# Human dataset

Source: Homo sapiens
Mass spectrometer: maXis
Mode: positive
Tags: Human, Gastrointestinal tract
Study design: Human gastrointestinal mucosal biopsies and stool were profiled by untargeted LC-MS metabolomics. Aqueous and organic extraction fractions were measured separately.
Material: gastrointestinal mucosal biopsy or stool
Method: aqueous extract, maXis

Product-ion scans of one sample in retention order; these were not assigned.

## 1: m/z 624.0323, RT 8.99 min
m/z | intensidade
--- | ---
289.943 | 1
290.925 | 1
331.953 | 2
351.959 | 1
393.969 | 4
395.967 | 1
413.975 | 3
415.971 | 2
455.987 | 3
475.992 | 3
477.988 | 6
540.005 | 14
541.008 | 2
558.016 | 5
622.029 | 100
624.034 | 3

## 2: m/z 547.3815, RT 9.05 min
m/z | intensidade
--- | ---
104.108 | 12
107.852 | 13
178.940 | 12
184.074 | 35
185.081 | 11
187.971 | 10
241.042 | 11
267.844 | 11
281.959 | 12
303.012 | 12
335.361 | 12
337.199 | 12
441.207 | 11
441.237 | 11
445.206 | 12
485.263 | 14
504.408 | 11
547.380 | 100

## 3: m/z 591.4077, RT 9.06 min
m/z | intensidade
--- | ---
124.089 | 7
146.979 | 9
156.189 | 9
164.931 | 9
184.072 | 26
288.053 | 7
293.175 | 7
321.215 | 14
339.231 | 11
347.125 | 8
366.875 | 10
390.986 | 8
415.812 | 7
417.890 | 7
430.128 | 11
494.767 | 9
527.954 | 9
591.407 | 100

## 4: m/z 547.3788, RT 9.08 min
m/z | intensidade
--- | ---
56.994 | 9
104.105 | 15
136.924 | 10
136.964 | 10
253.124 | 9
293.197 | 12
303.109 | 10
325.171 | 9
357.039 | 9
365.313 | 11
384.041 | 9
405.268 | 10
437.535 | 9
459.215 | 20
475.220 | 10
485.261 | 11
502.251 | 13
547.379 | 100

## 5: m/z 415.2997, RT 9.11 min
m/z | intensidade
--- | ---
118.090 | 7
140.997 | 7
147.118 | 7
152.002 | 8
154.940 | 7
200.966 | 8
203.019 | 9
231.032 | 7
239.154 | 8
255.905 | 7
266.902 | 8
270.839 | 7
277.213 | 7
280.978 | 8
297.998 | 8
321.208 | 8
413.270 | 7
415.303 | 100

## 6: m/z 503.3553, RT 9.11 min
m/z | intensidade
--- | ---
104.034 | 18
125.000 | 13
135.035 | 13
173.128 | 9
174.008 | 10
184.071 | 8
261.040 | 8
306.232 | 9
337.198 | 15
339.286 | 11
340.282 | 10
344.014 | 9
349.232 | 9
354.209 | 9
359.247 | 10
365.303 | 13
460.271 | 9
503.352 | 100

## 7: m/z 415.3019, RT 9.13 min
m/z | intensidade
--- | ---
136.922 | 8
140.153 | 8
216.874 | 8
245.148 | 8
253.079 | 8
291.837 | 8
305.144 | 8
313.195 | 11
320.079 | 9
331.152 | 7
333.217 | 8
337.030 | 9
337.212 | 29
351.159 | 8
354.272 | 7
355.211 | 8
394.701 | 8
415.302 | 100

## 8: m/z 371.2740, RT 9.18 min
m/z | intensidade
--- | ---
115.961 | 14
136.918 | 16
155.961 | 13
156.930 | 13
185.011 | 15
188.005 | 13
215.868 | 17
226.106 | 16
227.903 | 14
229.984 | 14
247.931 | 38
250.965 | 14
254.114 | 14
318.985 | 20
323.000 | 16
327.217 | 14
351.146 | 14
371.275 | 100

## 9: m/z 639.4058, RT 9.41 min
m/z | intensidade
--- | ---
184.072 | 23
261.053 | 6
308.039 | 7
319.234 | 9
327.239 | 7
335.125 | 8
335.164 | 6
337.132 | 7
339.152 | 9
341.141 | 6
351.297 | 8
358.212 | 6
364.177 | 6
367.005 | 6
476.068 | 8
554.121 | 6
602.026 | 7
639.404 | 100

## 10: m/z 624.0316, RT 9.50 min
m/z | intensidade
--- | ---
269.935 | 1
289.943 | 1
331.952 | 2
351.958 | 2
393.969 | 3
413.977 | 2
415.970 | 2
455.985 | 3
457.981 | 1
475.993 | 3
477.989 | 6
540.005 | 12
541.006 | 1
558.015 | 4
622.030 | 100
624.033 | 3

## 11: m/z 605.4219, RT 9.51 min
m/z | intensidade
--- | ---
184.071 | 5
187.991 | 4
200.985 | 4
273.042 | 5
301.145 | 11
309.181 | 4
321.243 | 4
325.215 | 4
327.231 | 4
373.157 | 4
400.997 | 4
419.191 | 4
435.972 | 4
469.226 | 9
495.983 | 4
509.299 | 5
525.116 | 4
605.419 | 100

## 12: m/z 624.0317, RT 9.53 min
m/z | intensidade
--- | ---
269.935 | 1
274.930 | 1
289.942 | 2
290.928 | 1
331.954 | 2
351.960 | 1
393.969 | 3
413.977 | 2
415.971 | 2
455.986 | 3
475.993 | 3
477.988 | 5
540.005 | 12
541.007 | 2
558.016 | 4
622.029 | 100
624.032 | 2

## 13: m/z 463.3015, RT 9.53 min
m/z | intensidade
--- | ---
98.031 | 3
134.022 | 3
153.023 | 3
154.947 | 4
156.074 | 3
166.000 | 4
183.040 | 4
186.087 | 5
199.099 | 3
251.094 | 4
292.298 | 7
303.216 | 4
324.329 | 3
337.161 | 6
338.173 | 3
366.228 | 3
400.862 | 3
463.301 | 100

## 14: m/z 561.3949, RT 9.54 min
m/z | intensidade
--- | ---
119.081 | 4
129.056 | 4
139.122 | 4
155.006 | 4
174.086 | 4
176.067 | 5
184.068 | 6
185.041 | 4
261.156 | 5
280.163 | 4
320.268 | 4
326.103 | 5
355.032 | 5
371.228 | 4
419.154 | 5
480.149 | 4
523.214 | 4
561.395 | 100

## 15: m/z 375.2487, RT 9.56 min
m/z | intensidade
--- | ---
108.042 | 11
127.889 | 10
136.920 | 11
151.123 | 9
155.071 | 11
156.077 | 12
158.992 | 10
166.056 | 10
180.173 | 10
203.984 | 9
227.064 | 9
290.145 | 10
295.195 | 10
313.206 | 14
331.206 | 16
370.057 | 10
372.217 | 11
375.250 | 100

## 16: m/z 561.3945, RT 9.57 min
m/z | intensidade
--- | ---
113.091 | 5
133.102 | 6
136.929 | 5
144.091 | 5
185.084 | 6
193.194 | 6
219.007 | 6
220.937 | 6
260.944 | 6
283.222 | 5
291.857 | 5
297.055 | 5
363.195 | 7
404.480 | 6
433.527 | 7
477.335 | 7
501.079 | 5
561.395 | 100

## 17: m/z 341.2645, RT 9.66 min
m/z | intensidade
--- | ---
98.956 | 8
110.975 | 8
120.090 | 9
121.096 | 9
133.093 | 10
135.921 | 8
154.018 | 8
159.116 | 10
181.019 | 8
195.089 | 9
247.942 | 9
251.173 | 8
253.060 | 9
253.161 | 9
281.235 | 8
296.312 | 10
339.214 | 10
341.265 | 100

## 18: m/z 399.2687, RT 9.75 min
m/z | intensidade
--- | ---
97.997 | 17
115.963 | 28
117.958 | 21
133.971 | 18
187.112 | 14
189.001 | 18
199.026 | 17
229.924 | 26
244.070 | 18
311.948 | 16
312.952 | 15
331.955 | 16
333.943 | 19
339.985 | 25
341.278 | 18
355.952 | 18
371.964 | 18
399.269 | 100

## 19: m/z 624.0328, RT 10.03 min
m/z | intensidade
--- | ---
289.943 | 1
331.953 | 2
351.958 | 2
393.970 | 4
413.977 | 2
415.972 | 2
455.986 | 3
457.981 | 1
475.992 | 3
477.987 | 6
540.005 | 13
541.008 | 2
558.015 | 5
559.019 | 1
622.029 | 100
624.033 | 3

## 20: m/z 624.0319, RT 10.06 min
m/z | intensidade
--- | ---
125.992 | 1
289.942 | 1
331.953 | 2
351.959 | 1
393.969 | 3
413.976 | 2
415.971 | 2
455.987 | 3
457.981 | 1
475.991 | 4
477.988 | 5
540.005 | 14
541.008 | 2
558.015 | 5
622.029 | 100
624.034 | 3

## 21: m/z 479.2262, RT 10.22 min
m/z | intensidade
--- | ---
91.057 | 5
130.973 | 5
160.966 | 4
162.994 | 5
166.843 | 4
169.033 | 5
173.981 | 4
184.071 | 4
189.036 | 4
209.060 | 4
242.157 | 4
257.009 | 4
288.171 | 6
293.200 | 4
313.298 | 4
399.856 | 5
406.225 | 4
479.226 | 100

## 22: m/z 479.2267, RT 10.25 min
m/z | intensidade
--- | ---
149.134 | 5
172.968 | 4
199.043 | 4
220.032 | 3
227.175 | 4
233.082 | 3
257.076 | 4
263.119 | 3
264.097 | 5
271.104 | 3
341.159 | 3
349.310 | 5
357.202 | 4
365.164 | 4
393.261 | 4
433.192 | 4
477.313 | 4
479.229 | 100

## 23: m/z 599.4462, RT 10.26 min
m/z | intensidade
--- | ---
99.043 | 7
125.033 | 8
142.941 | 8
159.077 | 7
299.259 | 8
301.136 | 7
305.213 | 7
316.839 | 7
340.286 | 11
394.074 | 8
441.168 | 7
464.082 | 7
500.456 | 8
502.717 | 7
505.324 | 7
513.273 | 8
558.012 | 7
599.445 | 100

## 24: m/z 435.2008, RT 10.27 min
m/z | intensidade
--- | ---
109.104 | 7
128.066 | 9
131.005 | 8
139.941 | 9
142.939 | 8
169.025 | 11
177.171 | 8
181.066 | 8
186.938 | 9
219.844 | 7
240.838 | 7
295.188 | 9
303.182 | 8
321.206 | 9
325.196 | 7
357.133 | 8
377.196 | 7
435.199 | 100

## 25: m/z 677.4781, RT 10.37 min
m/z | intensidade
--- | ---
109.102 | 7
166.087 | 6
184.072 | 46
217.085 | 5
228.858 | 6
265.896 | 7
344.206 | 5
356.235 | 9
368.205 | 6
375.229 | 6
382.841 | 6
409.440 | 6
461.926 | 7
507.958 | 5
510.291 | 6
609.198 | 6
662.221 | 6
677.476 | 100

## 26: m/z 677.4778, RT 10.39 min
m/z | intensidade
--- | ---
124.082 | 12
125.003 | 12
136.067 | 10
151.997 | 11
153.099 | 11
163.995 | 10
184.073 | 59
215.141 | 13
256.971 | 11
264.158 | 13
301.105 | 12
321.161 | 15
336.268 | 10
366.228 | 10
434.869 | 11
493.371 | 11
648.998 | 14
677.477 | 100

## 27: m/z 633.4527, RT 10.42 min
m/z | intensidade
--- | ---
136.931 | 10
177.084 | 11
191.037 | 10
256.812 | 10
266.058 | 10
268.173 | 11
286.177 | 11
286.934 | 12
303.711 | 13
325.167 | 10
357.193 | 11
367.189 | 11
430.948 | 10
461.192 | 12
498.057 | 10
509.017 | 10
554.926 | 10
633.454 | 100

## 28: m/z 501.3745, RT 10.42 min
m/z | intensidade
--- | ---
60.953 | 9
111.058 | 11
115.962 | 9
127.994 | 10
211.094 | 11
223.100 | 10
233.893 | 9
239.132 | 10
299.190 | 9
319.194 | 9
325.949 | 9
333.917 | 9
337.198 | 10
346.962 | 10
379.152 | 9
398.168 | 9
414.123 | 10
501.375 | 100

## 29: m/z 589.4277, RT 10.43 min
m/z | intensidade
--- | ---
159.074 | 6
169.895 | 7
181.050 | 6
204.993 | 6
230.117 | 6
231.954 | 6
261.220 | 6
293.850 | 6
297.820 | 6
304.276 | 6
306.805 | 9
368.827 | 9
384.832 | 6
394.058 | 6
496.812 | 6
505.038 | 6
558.018 | 9
589.425 | 100

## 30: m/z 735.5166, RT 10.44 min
m/z | intensidade
--- | ---
186.124 | 10
201.126 | 10
225.103 | 10
226.106 | 11
313.819 | 10
319.219 | 11
338.773 | 11
345.143 | 13
367.191 | 14
378.985 | 12
380.240 | 12
415.280 | 10
425.185 | 10
463.718 | 10
524.775 | 10
640.886 | 11
732.841 | 12
735.520 | 100

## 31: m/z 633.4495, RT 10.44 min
m/z | intensidade
--- | ---
158.093 | 12
184.076 | 8
189.039 | 8
211.073 | 8
233.161 | 9
260.995 | 8
301.141 | 10
331.253 | 9
339.216 | 10
357.235 | 15
379.299 | 8
400.082 | 11
404.328 | 9
486.985 | 9
516.086 | 10
574.433 | 10
605.299 | 8
633.452 | 100

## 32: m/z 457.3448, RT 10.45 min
m/z | intensidade
--- | ---
121.035 | 6
136.989 | 7
142.032 | 6
159.016 | 7
180.013 | 10
192.016 | 6
220.867 | 6
223.882 | 6
229.039 | 7
237.062 | 8
247.007 | 6
268.867 | 7
311.896 | 9
313.851 | 7
321.211 | 6
333.779 | 6
395.175 | 6
457.348 | 100

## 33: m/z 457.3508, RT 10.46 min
m/z | intensidade
--- | ---
113.000 | 12
135.942 | 8
175.959 | 8
177.007 | 8
184.017 | 8
191.012 | 7
198.034 | 8
207.866 | 8
211.212 | 8
222.080 | 8
241.990 | 7
254.089 | 7
287.968 | 9
329.811 | 7
331.213 | 11
357.219 | 7
376.787 | 7
457.348 | 100

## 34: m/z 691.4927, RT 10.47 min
m/z | intensidade
--- | ---
184.067 | 8
199.109 | 7
304.870 | 7
323.038 | 7
393.809 | 7
475.989 | 7
519.320 | 7
524.237 | 7
539.995 | 7
557.607 | 7
582.973 | 7
602.022 | 11
648.983 | 10
651.016 | 9
664.689 | 8
688.566 | 7
689.465 | 7
691.494 | 100

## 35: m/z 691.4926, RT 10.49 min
m/z | intensidade
--- | ---
129.102 | 8
166.125 | 7
168.135 | 6
201.984 | 7
205.012 | 7
213.126 | 8
341.710 | 6
374.248 | 7
417.166 | 7
418.837 | 8
469.132 | 6
472.224 | 6
479.992 | 6
551.970 | 7
552.900 | 7
649.996 | 12
668.050 | 7
691.495 | 100

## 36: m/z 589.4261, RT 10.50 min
m/z | intensidade
--- | ---
154.011 | 10
160.134 | 11
189.140 | 11
215.089 | 15
242.114 | 14
263.207 | 10
265.954 | 12
293.084 | 12
324.146 | 15
338.831 | 13
343.771 | 12
404.787 | 16
434.218 | 10
474.080 | 11
503.761 | 11
504.318 | 12
558.025 | 11
589.425 | 100

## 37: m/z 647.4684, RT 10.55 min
m/z | intensidade
--- | ---
184.072 | 4
246.083 | 4
304.266 | 4
306.819 | 4
319.926 | 4
339.227 | 5
353.166 | 4
383.114 | 4
397.229 | 4
407.094 | 4
409.826 | 4
453.240 | 4
508.062 | 4
525.289 | 4
591.113 | 4
599.089 | 4
645.018 | 6
647.467 | 100

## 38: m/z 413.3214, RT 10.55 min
m/z | intensidade
--- | ---
147.113 | 8
151.004 | 9
155.046 | 7
157.100 | 7
158.909 | 7
163.151 | 10
203.101 | 7
215.077 | 8
238.957 | 9
239.114 | 8
264.898 | 7
267.077 | 8
294.174 | 7
302.144 | 7
321.204 | 8
360.241 | 7
369.736 | 7
413.322 | 100

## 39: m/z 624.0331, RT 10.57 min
m/z | intensidade
--- | ---
269.936 | 1
289.943 | 2
331.952 | 2
351.960 | 1
393.969 | 3
413.975 | 3
415.971 | 2
455.987 | 4
475.993 | 3
477.988 | 4
540.005 | 12
541.008 | 2
558.015 | 4
622.029 | 100
624.033 | 3

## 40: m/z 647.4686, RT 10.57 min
m/z | intensidade
--- | ---
146.100 | 5
184.073 | 5
192.143 | 4
272.182 | 4
291.192 | 4
321.942 | 5
336.840 | 5
349.979 | 4
357.945 | 4
395.246 | 4
405.112 | 4
433.722 | 4
456.725 | 4
475.192 | 5
492.828 | 4
539.757 | 4
644.011 | 5
647.467 | 100

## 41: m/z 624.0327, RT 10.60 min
m/z | intensidade
--- | ---
269.936 | 1
289.944 | 1
331.952 | 2
351.959 | 1
353.954 | 1
393.968 | 4
413.975 | 2
415.972 | 3
455.987 | 3
457.982 | 1
475.992 | 3
477.989 | 6
540.005 | 12
541.008 | 2
558.016 | 4
622.028 | 100
624.032 | 2

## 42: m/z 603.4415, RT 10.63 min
m/z | intensidade
--- | ---
113.979 | 4
165.100 | 5
177.026 | 4
207.207 | 5
215.121 | 4
231.017 | 4
301.146 | 4
309.223 | 5
312.163 | 4
327.152 | 5
334.186 | 7
406.790 | 4
430.012 | 4
453.693 | 4
523.341 | 4
570.828 | 4
601.028 | 5
603.442 | 100

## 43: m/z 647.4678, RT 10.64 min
m/z | intensidade
--- | ---
129.101 | 6
177.105 | 7
184.073 | 6
195.094 | 7
200.056 | 6
211.198 | 7
213.091 | 7
291.871 | 6
293.187 | 6
305.251 | 7
330.888 | 6
374.248 | 6
381.140 | 6
443.354 | 6
538.635 | 6
609.468 | 7
622.001 | 6
647.467 | 100

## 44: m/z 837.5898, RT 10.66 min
m/z | intensidade
--- | ---
105.071 | 17
113.155 | 14
129.099 | 12
158.966 | 15
240.139 | 13
249.158 | 12
336.961 | 12
337.274 | 17
354.216 | 13
372.447 | 14
409.131 | 12
439.149 | 13
497.703 | 12
516.231 | 13
518.890 | 12
655.848 | 12
769.900 | 13
837.587 | 100

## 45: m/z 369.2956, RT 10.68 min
m/z | intensidade
--- | ---
100.968 | 8
116.982 | 7
127.999 | 7
144.997 | 7
167.036 | 12
170.995 | 7
200.028 | 6
201.022 | 7
217.073 | 6
229.006 | 7
245.977 | 7
267.788 | 10
268.293 | 6
271.815 | 6
294.966 | 6
337.085 | 8
339.234 | 6
369.297 | 100

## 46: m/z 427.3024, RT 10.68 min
m/z | intensidade
--- | ---
126.962 | 10
130.998 | 15
155.034 | 9
156.975 | 12
157.001 | 9
157.025 | 9
167.006 | 15
172.992 | 10
185.006 | 13
190.015 | 11
192.990 | 9
194.140 | 11
223.098 | 14
255.997 | 9
277.269 | 9
278.070 | 11
339.221 | 12
427.302 | 100

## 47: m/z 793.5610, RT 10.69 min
m/z | intensidade
--- | ---
120.087 | 5
120.105 | 5
137.947 | 6
184.069 | 8
253.731 | 8
291.158 | 5
373.249 | 7
384.454 | 7
477.257 | 5
514.945 | 5
515.134 | 6
555.858 | 5
605.546 | 11
606.549 | 9
708.921 | 5
711.920 | 6
731.941 | 7
793.562 | 100

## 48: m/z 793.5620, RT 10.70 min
m/z | intensidade
--- | ---
123.092 | 6
184.074 | 12
185.074 | 9
199.110 | 5
223.157 | 11
256.127 | 7
265.248 | 5
312.845 | 6
347.185 | 6
351.257 | 5
352.280 | 5
360.756 | 5
364.978 | 5
371.213 | 5
528.310 | 6
538.774 | 6
572.368 | 6
793.561 | 100

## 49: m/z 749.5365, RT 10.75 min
m/z | intensidade
--- | ---
181.154 | 4
183.034 | 5
184.073 | 6
205.106 | 5
232.115 | 4
246.242 | 4
246.925 | 4
258.241 | 4
292.129 | 5
294.147 | 4
337.129 | 4
365.171 | 4
487.819 | 5
510.385 | 4
516.913 | 4
518.917 | 4
629.091 | 4
749.535 | 100

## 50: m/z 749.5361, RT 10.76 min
m/z | intensidade
--- | ---
104.107 | 4
149.945 | 3
183.112 | 4
184.072 | 9
201.987 | 4
229.009 | 4
286.130 | 3
302.116 | 4
363.184 | 3
459.290 | 4
471.434 | 3
480.062 | 4
495.776 | 4
497.180 | 4
619.441 | 5
695.526 | 4
744.081 | 4
749.537 | 100

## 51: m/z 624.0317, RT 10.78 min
m/z | intensidade
--- | ---
331.952 | 2
351.959 | 2
393.970 | 3
413.976 | 2
415.972 | 2
455.985 | 3
475.991 | 3
477.988 | 5
540.005 | 13
541.008 | 2
558.015 | 4
622.029 | 100
624.033 | 2

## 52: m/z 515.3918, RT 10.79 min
m/z | intensidade
--- | ---
142.939 | 5
146.100 | 5
154.095 | 5
175.013 | 5
175.930 | 5
235.922 | 5
273.121 | 5
303.195 | 5
380.167 | 5
381.276 | 6
394.895 | 5
421.175 | 5
425.494 | 5
430.788 | 5
433.192 | 5
477.165 | 5
479.226 | 5
515.392 | 100

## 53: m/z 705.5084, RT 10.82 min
m/z | intensidade
--- | ---
158.966 | 4
184.074 | 8
209.189 | 5
219.031 | 4
232.948 | 4
291.223 | 5
326.057 | 4
343.192 | 6
345.191 | 4
348.942 | 5
375.184 | 4
387.785 | 4
483.102 | 5
503.957 | 5
532.306 | 4
558.998 | 4
561.261 | 4
705.513 | 100

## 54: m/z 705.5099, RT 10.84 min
m/z | intensidade
--- | ---
129.101 | 4
175.092 | 2
176.122 | 3
184.074 | 3
221.133 | 3
291.949 | 3
308.116 | 2
316.112 | 2
329.880 | 2
354.403 | 3
374.210 | 3
375.804 | 3
512.345 | 2
571.127 | 2
603.301 | 2
617.449 | 2
658.350 | 2
705.509 | 100

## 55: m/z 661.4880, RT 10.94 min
m/z | intensidade
--- | ---
136.082 | 1
172.113 | 1
198.999 | 1
204.087 | 1
228.040 | 2
229.113 | 1
238.075 | 1
243.075 | 1
264.121 | 1
265.075 | 1
275.180 | 1
332.149 | 1
333.030 | 1
335.167 | 1
337.173 | 3
410.228 | 1
530.710 | 2
661.488 | 100

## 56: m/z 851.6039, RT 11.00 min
m/z | intensidade
--- | ---
127.150 | 3
132.086 | 3
136.081 | 3
142.137 | 3
200.135 | 3
225.044 | 4
414.184 | 3
421.098 | 3
434.351 | 3
441.234 | 3
544.134 | 3
552.214 | 4
558.171 | 3
597.330 | 3
620.460 | 3
693.687 | 4
695.385 | 3
851.604 | 100

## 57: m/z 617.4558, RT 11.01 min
m/z | intensidade
--- | ---
125.994 | 5
204.970 | 4
269.939 | 7
291.943 | 5
331.954 | 8
334.156 | 6
335.167 | 10
339.166 | 6
353.186 | 4
373.964 | 5
393.975 | 9
415.975 | 5
457.975 | 6
475.992 | 5
477.988 | 10
540.005 | 33
558.018 | 9
617.458 | 100

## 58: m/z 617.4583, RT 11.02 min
m/z | intensidade
--- | ---
125.989 | 3
243.939 | 4
269.933 | 4
287.943 | 5
290.931 | 5
291.935 | 4
329.953 | 7
337.156 | 3
339.167 | 3
393.968 | 7
413.978 | 4
455.987 | 4
457.978 | 4
475.992 | 10
477.989 | 14
540.007 | 19
558.013 | 8
617.458 | 100

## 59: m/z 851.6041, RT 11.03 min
m/z | intensidade
--- | ---
125.030 | 4
213.091 | 4
217.136 | 4
298.826 | 4
303.150 | 4
310.294 | 5
332.129 | 4
343.211 | 4
372.309 | 6
385.319 | 5
403.214 | 4
411.224 | 4
443.178 | 4
465.231 | 5
483.264 | 4
543.583 | 4
849.365 | 6
851.604 | 100

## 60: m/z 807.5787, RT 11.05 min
m/z | intensidade
--- | ---
189.108 | 2
258.250 | 3
269.116 | 2
314.996 | 3
316.102 | 2
339.209 | 2
371.163 | 2
416.736 | 2
522.396 | 2
539.734 | 2
550.016 | 2
627.526 | 2
668.390 | 2
713.358 | 2
734.591 | 2
738.875 | 2
788.940 | 2
807.578 | 100

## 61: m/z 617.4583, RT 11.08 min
m/z | intensidade
--- | ---
267.941 | 1
269.935 | 1
274.930 | 1
288.930 | 2
290.929 | 1
331.957 | 1
351.958 | 2
391.975 | 1
393.970 | 3
413.971 | 2
415.966 | 1
455.993 | 2
475.994 | 3
477.986 | 4
478.073 | 1
540.006 | 9
558.019 | 3
617.458 | 100

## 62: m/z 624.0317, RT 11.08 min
m/z | intensidade
--- | ---
269.938 | 1
289.942 | 2
290.927 | 1
331.953 | 2
351.960 | 2
373.966 | 1
393.969 | 4
413.974 | 2
415.970 | 2
455.984 | 3
475.992 | 4
477.988 | 5
540.005 | 14
541.008 | 2
558.016 | 5
622.029 | 100
624.034 | 3

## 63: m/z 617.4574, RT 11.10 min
m/z | intensidade
--- | ---
162.903 | 1
168.007 | 2
246.919 | 2
289.941 | 1
290.931 | 2
331.952 | 1
349.962 | 2
393.968 | 4
395.966 | 1
396.042 | 1
413.975 | 2
415.970 | 3
455.988 | 3
475.987 | 4
477.988 | 7
540.005 | 11
558.009 | 5
617.458 | 100

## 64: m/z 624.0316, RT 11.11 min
m/z | intensidade
--- | ---
331.952 | 2
351.960 | 2
393.970 | 3
413.974 | 2
415.970 | 1
455.985 | 3
475.992 | 2
477.988 | 5
540.004 | 13
541.008 | 1
558.015 | 4
622.029 | 100
624.034 | 2

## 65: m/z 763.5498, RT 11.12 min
m/z | intensidade
--- | ---
110.074 | 3
125.005 | 3
169.060 | 3
184.072 | 27
199.104 | 3
233.061 | 2
268.267 | 2
272.139 | 2
289.106 | 3
303.282 | 2
348.011 | 3
499.838 | 3
511.234 | 2
542.957 | 2
577.518 | 3
614.395 | 3
695.782 | 3
763.552 | 100

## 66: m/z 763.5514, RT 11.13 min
m/z | intensidade
--- | ---
124.996 | 2
177.115 | 2
184.072 | 12
239.246 | 2
242.108 | 2
293.987 | 2
383.803 | 2
391.116 | 2
428.472 | 2
524.228 | 2
577.516 | 2
622.621 | 2
680.557 | 2
725.273 | 2
731.464 | 2
760.577 | 2
761.481 | 2
763.550 | 100

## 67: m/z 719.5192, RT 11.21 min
m/z | intensidade
--- | ---
95.071 | 3
115.131 | 4
126.002 | 3
184.069 | 6
191.140 | 3
211.130 | 3
266.170 | 4
301.269 | 3
336.189 | 3
341.216 | 3
343.015 | 3
361.093 | 3
395.252 | 3
483.873 | 3
562.275 | 3
582.308 | 3
696.513 | 3
719.520 | 100

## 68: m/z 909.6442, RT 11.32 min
m/z | intensidade
--- | ---
102.090 | 3
110.084 | 3
173.099 | 4
211.117 | 3
243.114 | 4
305.126 | 3
396.326 | 3
412.208 | 3
519.054 | 3
519.263 | 3
520.262 | 3
557.706 | 3
566.240 | 3
620.732 | 3
730.375 | 3
766.186 | 3
812.013 | 4
909.644 | 100

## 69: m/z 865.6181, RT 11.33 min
m/z | intensidade
--- | ---
173.133 | 3
183.118 | 4
184.073 | 3
234.048 | 4
274.166 | 4
304.172 | 4
310.158 | 6
355.241 | 4
369.216 | 4
373.099 | 3
422.743 | 4
435.300 | 3
457.158 | 4
578.356 | 4
724.529 | 4
775.519 | 4
857.506 | 4
865.620 | 100

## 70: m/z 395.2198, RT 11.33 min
m/z | intensidade
--- | ---
115.964 | 50
141.020 | 42
156.980 | 65
158.996 | 60
167.037 | 41
170.995 | 81
173.010 | 88
174.991 | 87
184.983 | 93
185.010 | 91
186.981 | 38
189.006 | 100
191.000 | 48
195.068 | 40
198.999 | 41
199.025 | 45
313.168 | 75
331.176 | 44

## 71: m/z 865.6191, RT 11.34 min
m/z | intensidade
--- | ---
104.058 | 2
121.081 | 2
159.088 | 3
173.118 | 2
201.002 | 2
236.117 | 2
277.206 | 2
301.289 | 2
310.157 | 2
326.229 | 2
337.180 | 2
471.226 | 4
519.252 | 2
588.414 | 2
603.545 | 3
632.355 | 2
643.889 | 2
865.620 | 100

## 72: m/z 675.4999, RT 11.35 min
m/z | intensidade
--- | ---
169.201 | 2
184.072 | 3
199.149 | 2
212.135 | 2
285.810 | 1
286.978 | 1
313.214 | 1
344.903 | 2
349.392 | 2
351.250 | 2
373.192 | 1
399.975 | 1
421.224 | 1
427.128 | 1
439.307 | 1
660.407 | 1
671.554 | 1
675.500 | 100

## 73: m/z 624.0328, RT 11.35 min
m/z | intensidade
--- | ---
331.953 | 2
351.958 | 1
393.968 | 3
413.976 | 2
415.971 | 1
455.986 | 3
457.982 | 1
475.993 | 3
477.988 | 5
540.005 | 12
541.007 | 1
558.015 | 3
622.029 | 100
624.033 | 3

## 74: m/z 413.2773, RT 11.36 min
m/z | intensidade
--- | ---
95.089 | 11
116.053 | 12
133.976 | 10
137.924 | 13
159.980 | 10
179.011 | 12
180.144 | 11
188.010 | 15
198.037 | 11
199.132 | 11
209.080 | 10
246.083 | 12
254.799 | 11
255.060 | 12
284.132 | 11
305.144 | 10
377.301 | 100
378.304 | 21
